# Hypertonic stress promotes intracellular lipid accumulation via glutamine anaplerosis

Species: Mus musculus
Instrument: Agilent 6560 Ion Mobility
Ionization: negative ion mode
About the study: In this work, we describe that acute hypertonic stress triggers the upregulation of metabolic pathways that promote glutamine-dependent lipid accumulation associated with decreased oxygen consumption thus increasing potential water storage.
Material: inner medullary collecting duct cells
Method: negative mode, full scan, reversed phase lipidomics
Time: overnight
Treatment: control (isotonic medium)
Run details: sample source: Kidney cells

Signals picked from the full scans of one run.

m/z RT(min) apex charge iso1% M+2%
1027.0681 15.94 8.7e3 - - -
1037.0663 15.94 8.2e3 - - -
419.0152 15.95 1.4e4 - - -
273.0094 15.95 1.4e4 - - -
399.0115 15.95 1.3e4 - - -
176.9981 15.95 1.3e4 - - -
988.7688 15.95 1.2e4 - - -
369.0332 15.95 1.1e4 - - -
267.0059 15.95 1.1e4 - - -
905.8407 15.95 1.0e4 - - -
369.0015 15.97 1.7e4 - - -
415.0173 15.97 1.5e4 - - -
273.0140 15.97 1.4e4 - - -
327.0033 15.97 1.2e4 - - -
162.9827 15.97 1.1e4 - - -
279.0021 15.97 1.0e4 - - -
222.9990 15.97 9.0e3 - - -
260.9977 15.99 9.9e3 - - -
794.6262 15.99 9.4e3 - - -
940.6885 16.00 2.2e4 1 61 -
776.7567 16.00 9.5e3 - - -
947.8645 16.00 9.4e3 - - -
210.9999 16.00 9.0e3 - - -
760.6216 16.02 1.8e4 1 55 -
903.8252 16.02 1.1e4 - - -
829.7999 16.04 2.1e4 1 68 69
329.1604 16.04 8.7e3 - - -
982.6691 16.04 7.9e3 - - -
577.5925 16.05 1.7e4 - - -
873.8220 16.05 1.0e4 - - -
271.1910 16.05 8.8e3 - - -
799.6692 16.07 2.2e4 1 50 -
315.0027 16.07 9.4e3 - - -
931.8681 16.07 9.3e3 - - -
111.0449 16.07 9.0e3 - - -
549.5256 16.07 8.9e3 - - -
891.8327 16.07 8.7e3 - - -
635.6283 16.07 8.5e3 - - -
876.6814 16.08 2.1e4 1 60 -
995.6653 16.08 1.4e4 - - -
